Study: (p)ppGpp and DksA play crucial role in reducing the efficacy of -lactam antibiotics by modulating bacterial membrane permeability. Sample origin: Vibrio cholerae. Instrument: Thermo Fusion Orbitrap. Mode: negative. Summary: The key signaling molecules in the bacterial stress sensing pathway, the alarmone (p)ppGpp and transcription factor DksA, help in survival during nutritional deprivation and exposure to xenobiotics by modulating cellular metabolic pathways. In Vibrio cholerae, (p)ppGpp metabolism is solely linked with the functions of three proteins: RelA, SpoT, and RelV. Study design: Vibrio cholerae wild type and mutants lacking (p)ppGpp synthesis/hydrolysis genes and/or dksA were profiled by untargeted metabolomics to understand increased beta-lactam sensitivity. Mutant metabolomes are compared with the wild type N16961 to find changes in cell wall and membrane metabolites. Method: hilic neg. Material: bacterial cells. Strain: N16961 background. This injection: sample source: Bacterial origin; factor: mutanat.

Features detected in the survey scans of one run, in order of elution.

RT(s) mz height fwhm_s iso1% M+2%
349 231.9786 1.3e4 11 - -
349 143.9155 9.8e3 28 - -
349 145.0869 9.6e3 48 - -
349 338.7755 9.1e3 25 - -
349 296.7597 9.0e3 12 - -
349 439.5847 8.9e3 11 - -
349 392.9501 8.7e3 7 - -
349 396.6767 7.8e3 28 - -
349 248.8115 7.1e3 23 - -
349 390.6613 6.9e3 60 - -
349 266.0205 6.3e3 7 - -
349 304.7730 5.9e3 28 - -
349 173.0818 5.8e3 41 - -
349 285.1822 5.8e3 57 - -
349 127.0763 5.3e3 23 - -
349 448.6197 4.8e3 35 - -
351 208.0827 8.3e3 18 - -
351 238.9941 7.3e3 25 - -
351 375.2486 6.9e3 78 - -
351 405.5443 6.6e3 12 - -
351 158.0821 5.5e3 20 - -
351 93.0092 5.1e3 28 - -
352 205.0831 2.2e4 9 - -
352 144.0665 5.9e3 105 - -
352 136.0403 5.7e3 27 - -
354 404.0576 4.6e4 11 - -
354 442.9436 4.3e4 7 - -
354 188.0564 4.0e4 7 - -
354 243.0182 2.7e4 7 - -
354 204.0045 2.6e4 9 - -
354 444.9409 2.5e4 11 - -
354 480.8996 2.1e4 7 - -
354 426.9696 2.1e4 11 - -
354 267.9633 2.0e4 9 - -
354 408.9649 2.0e4 11 - -
354 85.0293 1.9e4 16 - -
354 246.9975 1.8e4 7 - -
354 244.0140 1.8e4 9 - -
354 229.0355 1.6e4 9 - -
354 464.9255 1.6e4 11 - -
354 808.1190 1.5e4 9 - -
354 146.0246 1.3e4 176 - -
354 283.9771 1.2e4 16 - -
354 103.0399 1.2e4 11 - -
354 554.8318 1.2e4 11 - -
354 231.0236 1.1e4 5 - -
354 482.8970 1.1e4 14 - -
354 206.0016 9.1e3 14 - -
354 347.0033 8.9e3 11 - -
354 169.8769 7.7e3 9 - -
354 846.0753 6.5e3 9 - -
354 282.9823 6.4e3 12 - -
354 136.8629 6.2e3 23 - -
354 363.9820 5.0e3 14 - -
354 137.8918 5.0e3 34 - -
354 222.0983 4.5e3 14 - -
356 159.0774 5.1e4 7 - -
356 177.0404 4.1e4 11 - -
356 168.0277 3.9e4 9 - -
356 147.0427 3.9e4 7 - -
356 627.9532 3.4e4 11 - -
356 743.0743 3.4e4 5 - -
356 404.9877 3.3e4 7 - -
356 264.0727 3.2e4 12 - -
356 250.0934 3.0e4 9 - -
356 383.0523 3.0e4 9 - -
356 243.0624 2.7e4 9 - -
356 132.8677 2.7e4 48 - -
356 781.0304 2.6e4 7 - -
356 189.0404 2.4e4 18 - -
356 228.0489 2.2e4 7 - -
356 766.1082 1.5e4 7 - -
356 425.5690 1.5e4 11 - -
356 230.0074 1.3e4 16 - -
356 156.0302 1.2e4 12 - -
356 145.5775 1.2e4 9 - -
356 318.0235 1.1e4 14 - -
356 134.8660 1.0e4 71 - -
356 261.9868 9.8e3 16 - -
356 117.0555 8.8e3 110 - -
356 203.0561 8.6e3 14 - -
356 130.0509 8.6e3 30 - -
356 186.0407 6.5e3 16 - -
356 251.9893 6.3e3 11 - -
356 182.0225 5.9e3 14 - -
356 133.0325 5.9e3 9 - -
356 330.1673 4.5e3 12 - -
358 195.0510 4.9e4 12 - -
358 259.1301 4.1e4 9 - -
358 163.0247 3.5e4 11 - -
358 373.1003 2.2e4 9 - -
358 234.0620 2.0e4 9 - -
358 716.0518 1.9e4 7 - -
358 123.9019 1.4e4 19 - -
358 193.0354 1.3e4 14 - -
358 247.0461 1.1e4 18 - -
358 146.0656 1.0e4 14 - -
358 580.0466 8.4e3 11 - -
358 218.0671 7.3e3 18 - -
358 628.0561 7.2e3 9 - -
358 136.8630 7.2e3 18 - -
358 127.0399 5.0e3 48 - -
358 294.9915 4.7e3 11 - -
360 717.2954 4.5e4 9 30 -
360 644.0306 4.3e4 9 24 -
360 302.5337 4.2e4 9 - -
360 358.1440 3.9e4 9 - -
360 319.9252 3.5e4 11 - -
360 173.0567 3.0e4 14 - -
360 486.0435 2.6e4 9 - -
360 531.0652 2.3e4 14 - -
360 181.9859 1.8e4 9 - -
360 265.9954 9.9e3 11 - -
360 149.0089 9.7e3 21 - -
360 669.9535 8.4e3 11 - -
360 252.1090 7.7e3 14 - -
360 415.1837 7.7e3 7 - -
360 274.0571 6.1e3 12 - -
360 151.0610 5.9e3 106 - -
360 219.0511 5.5e3 7 - -
361 71.0137 5.1e4 23 - -
361 175.0247 4.3e4 14 - -
361 246.0621 3.2e4 9 - -
361 136.8916 3.0e4 44 - -
361 444.0234 2.6e4 7 - -
361 98.9557 2.3e4 12 - -
361 481.9793 1.8e4 12 - -
361 260.0778 1.7e4 11 - -
361 72.9929 1.3e4 46 - -
361 646.2579 1.3e4 7 - -
361 135.8947 1.2e4 44 - -
361 306.9299 1.2e4 7 - -
361 420.9957 9.0e3 14 - -
361 351.9977 8.2e3 14 - -
361 242.0671 7.9e3 9 - -
361 326.9796 7.6e3 11 - -
361 498.0436 7.0e3 7 - -
361 209.0092 6.3e3 7 - -
361 556.0488 6.1e3 9 - -
361 187.0248 5.0e3 18 - -
361 125.9001 4.9e3 9 - -
361 139.0399 4.9e3 14 - -
363 344.0403 4.2e4 9 - -
363 516.0540 2.2e4 11 - -
363 132.0665 2.2e4 12 - -
363 670.1649 2.2e4 9 - -
363 512.5740 1.2e4 7 - -
363 321.0495 1.2e4 16 - -
363 157.0141 1.1e4 18 - -
363 228.0518 9.9e3 9 - -
363 211.0014 8.6e3 23 - -
363 213.0041 6.9e3 32 - -
365 293.0993 3.0e4 7 - -
365 318.0597 2.9e4 14 - -
365 266.0050 2.6e4 18 - -
365 455.0976 2.4e4 18 - -
365 356.0156 2.4e4 12 - -
365 406.5429 2.3e4 11 - -
365 213.0170 2.1e4 16 - -
365 175.0724 1.8e4 9 - -
365 280.1039 1.6e4 18 - -
365 574.0595 1.6e4 12 - -
365 398.5455 1.5e4 9 - -
365 466.9784 1.3e4 9 - -
365 504.9342 1.2e4 11 - -
365 210.9918 1.2e4 16 - -
365 215.1038 1.1e4 11 - -
365 689.0878 1.1e4 7 - -
365 231.0987 1.0e4 11 - -
365 504.9440 1.0e4 12 - -
365 332.0476 9.8e3 9 - -
365 376.0659 5.6e3 12 - -
365 488.9602 5.1e3 9 - -
367 687.1074 2.8e4 7 - -
367 205.0354 2.3e4 12 - -
367 526.1184 1.9e4 7 - -
367 260.0890 1.6e4 12 - -
367 620.0540 1.6e4 9 - -
367 289.1043 1.6e4 9 - -
367 493.1091 1.4e4 14 - -
367 274.1046 1.3e4 14 - -
367 588.0754 1.3e4 12 - -
367 566.1236 1.2e4 7 - -
367 215.0673 1.2e4 11 - -
367 232.8930 8.9e3 16 - -
367 226.9964 7.3e3 21 - -
367 156.0665 7.1e3 14 - -
367 110.9851 7.1e3 9 - -
367 241.0943 5.9e3 18 - -
367 185.0567 5.6e3 14 - -
368 475.1306 4.9e4 9 - -
368 404.1048 4.9e4 11 - -
368 439.0765 4.8e4 5 - -
368 513.1228 4.7e4 9 - -
368 88.9878 3.7e4 28 - -
368 439.0861 3.4e4 7 - -
368 499.1072 3.3e4 9 - -
368 196.9761 2.7e4 9 - -
368 431.1045 2.4e4 7 - -
368 688.1721 1.9e4 7 - -
368 338.0666 1.8e4 9 - -
368 354.0615 1.6e4 9 - -
368 726.2128 1.4e4 7 - -
368 194.9371 1.4e4 12 - -
368 475.0626 1.2e4 5 - -
368 169.8767 1.1e4 9 - -
368 451.0180 8.1e3 12 - -
370 588.6560 3.4e4 7 52 -
370 431.0363 2.7e4 11 - -
370 246.0175 2.5e4 25 - -
370 356.9902 2.4e4 9 - -
370 347.0530 2.4e4 12 - -
370 518.0698 2.2e4 12 - -
370 343.0203 2.1e4 7 - -
370 601.1391 1.9e4 5 - -
370 728.2288 1.8e4 7 - -
370 363.6107 1.7e4 9 - -
370 305.0281 1.4e4 12 - -
370 304.1152 1.4e4 12 - -
370 398.0534 1.3e4 11 - -
370 405.0919 1.2e4 5 - -
370 203.0674 1.2e4 16 - -
370 421.9859 1.2e4 18 - -
370 356.2557 1.1e4 7 - -
370 283.1051 9.2e3 12 - -
370 318.5118 7.5e3 11 - -
370 430.0173 4.8e3 7 - -
372 268.9835 3.5e4 14 - -
372 257.0070 3.1e4 12 - -
372 462.0670 3.0e4 11 - -
372 603.6610 2.9e4 7 42 -
372 419.9886 2.7e4 11 - -
372 244.9391 2.4e4 9 - -
372 329.0306 2.0e4 9 - -
372 606.0862 1.7e4 11 - -
372 554.0627 1.7e4 9 - -
372 481.9886 1.5e4 14 - -
372 326.9891 1.4e4 14 - -
372 560.1453 1.4e4 7 - -
372 442.0527 1.2e4 7 - -
372 556.0257 1.1e4 7 - -
372 428.0589 1.1e4 7 - -
372 360.9847 9.4e3 18 - -
372 543.6048 9.0e3 7 - -
372 136.9644 8.9e3 27 - -
372 482.1022 7.8e3 7 - -
372 266.9679 6.0e3 12 - -
372 153.9909 6.0e3 9 - -
372 123.0279 5.3e3 46 - -
372 151.0400 5.0e3 67 - -
374 201.0881 4.6e4 9 - -
374 220.9710 2.0e4 25 - -
374 306.9394 1.3e4 12 - -
374 468.9923 1.0e4 9 - -
374 222.9681 8.4e3 27 - -
374 404.9166 8.0e3 14 - -
375 334.9524 2.3e4 12 - -
375 290.0995 2.3e4 12 - -
375 227.1038 1.8e4 11 - -
375 164.0386 1.6e4 11 - -
375 306.0499 1.6e4 16 - -
375 320.1102 7.8e3 12 - -
375 579.9658 7.6e3 18 - -
375 316.9813 6.6e3 11 - -
375 163.0399 5.9e3 51 - -
377 332.9552 4.4e4 14 - -
377 289.0333 2.9e4 18 - -
377 519.0524 2.9e4 7 - -
377 468.8880 2.0e4 11 - -
377 241.0121 1.8e4 20 - -
377 361.0669 1.6e4 11 - -
377 557.0085 1.4e4 9 - -
377 341.0256 1.4e4 14 - -
377 400.0069 1.3e4 14 - -
377 127.0512 1.3e4 9 - -
377 199.0013 1.0e4 21 - -
377 430.9321 1.0e4 11 - -
377 452.9142 9.4e3 11 - -
377 470.8854 9.1e3 12 - -
377 342.9841 8.8e3 12 - -
377 184.9856 8.8e3 25 - -
377 245.0334 8.3e3 39 - -
377 376.9448 7.8e3 37 - -
377 371.0921 7.6e3 9 - -
377 229.0830 5.8e3 11 - -
377 339.2002 5.8e3 48 - -
379 161.0454 4.7e4 11 - -
379 492.9324 4.5e4 9 - -
379 426.0224 4.0e4 28 14 -
379 530.8882 2.7e4 11 - -
379 420.0219 2.0e4 9 - -
379 454.9766 1.7e4 11 - -
379 266.0705 1.7e4 12 - -
379 378.9815 1.5e4 11 - -
379 113.0355 1.4e4 12 - -
379 666.8215 1.3e4 9 - -
379 221.0667 1.2e4 11 - -
379 514.9142 1.1e4 9 - -
379 554.1234 1.1e4 9 - -
379 649.1013 1.0e4 7 - -
379 476.9584 9.5e3 11 - -
379 421.0057 8.8e3 21 - -
379 457.9776 8.6e3 16 - -
379 236.9573 7.4e3 14 - -
381 178.9726 4.4e4 30 - -
381 173.0090 3.6e4 12 - -
381 439.0861 3.5e4 9 - -
381 98.9737 1.6e4 16 - -
381 628.8656 1.5e4 9 - -
381 198.9179 1.3e4 12 - -
381 590.9095 1.2e4 9 - -
381 114.0195 1.1e4 20 - -
381 460.0280 9.1e3 7 - -
381 537.0630 9.1e3 7 - -
381 497.9838 9.0e3 12 - -
381 764.7978 8.4e3 7 - -
381 402.9952 8.2e3 27 - -
381 173.0931 7.7e3 7 - -
381 229.0232 7.3e3 9 - -
381 135.9708 6.8e3 35 - -
381 252.9522 5.8e3 9 - -
381 650.8475 5.6e3 7 - -
381 119.0249 5.3e3 59 - -
383 312.0257 4.4e4 7 - -
383 216.9285 2.4e4 16 - -
383 564.7894 2.4e4 12 - -
383 349.9816 2.2e4 7 - -
383 180.9309 1.7e4 21 - -
383 174.9469 1.5e4 18 - -
383 447.9584 1.1e4 7 - -
383 122.0722 7.2e3 7 - -
383 246.9503 6.0e3 21 - -
384 466.8123 4.8e4 12 - -
384 428.8566 4.6e4 20 - -
384 292.9237 4.2e4 16 - -
384 314.9057 3.4e4 27 - -
384 352.8617 2.8e4 44 - -
384 214.8919 2.6e4 18 - -
384 602.7457 2.4e4 14 - -
384 488.7943 1.9e4 16 - -
384 450.8385 1.9e4 21 - -
384 640.7015 1.7e4 14 - -
384 272.0655 1.6e4 7 - -
384 586.7715 1.5e4 14 - -
384 210.0645 1.4e4 12 - -
384 738.6785 1.2e4 9 - -
384 196.9447 1.1e4 25 - -
384 684.7480 1.1e4 11 - -
384 776.6338 1.0e4 11 - -
384 234.9006 9.9e3 16 - -
384 498.1612 9.9e3 11 - -
384 722.7045 9.7e3 11 - -
384 662.7666 8.7e3 7 - -
384 714.6340 7.3e3 14 - -
384 642.6995 6.5e3 12 - -
384 164.9569 6.0e3 27 - -
384 472.8204 5.8e3 11 - -
384 127.0763 4.9e3 62 - -
384 112.9991 4.9e3 43 - -
386 289.1156 4.8e4 12 - -
386 389.1681 4.2e4 11 15 -
386 504.7683 3.7e4 12 - -
386 426.7940 1.7e4 25 - -
386 480.7239 1.4e4 16 - -
386 700.7223 1.4e4 9 - -
386 624.7276 1.4e4 14 - -
386 332.8778 1.4e4 28 - -
386 350.8248 1.3e4 14 - -
386 312.8690 1.2e4 16 - -
386 406.7913 1.1e4 16 - -
386 288.8246 9.4e3 18 - -
386 526.7503 9.2e3 18 - -
386 506.7664 9.0e3 14 - -
386 390.8174 8.2e3 20 - -
386 686.1598 8.1e3 12 - -
386 698.6602 7.8e3 12 - -
386 736.6160 6.8e3 18 - -
386 225.1861 6.2e3 57 - -
386 467.2441 5.7e3 32 - -
386 342.5763 5.6e3 11 - -
386 678.6571 5.1e3 7 - -
386 716.6314 4.8e3 12 - -
386 626.7256 4.6e3 11 - -
388 442.7680 3.3e4 18 - -
388 172.8990 2.8e4 28 - -
388 154.9282 2.3e4 34 - -
388 425.0810 1.8e4 11 - -
388 391.2484 1.7e4 7 - -
388 578.7012 1.5e4 20 - -
388 562.7272 1.5e4 14 - -
388 542.7242 1.0e4 14 - -
388 482.7214 9.0e3 14 - -
388 616.6569 9.0e3 12 - -
388 580.6986 8.7e3 16 - -
388 316.8641 8.3e3 32 - -
388 600.6833 8.1e3 16 - -
388 564.7245 6.8e3 18 - -
388 652.6339 6.6e3 14 - -
388 327.0715 6.0e3 7 - -
388 556.6541 5.8e3 18 - -
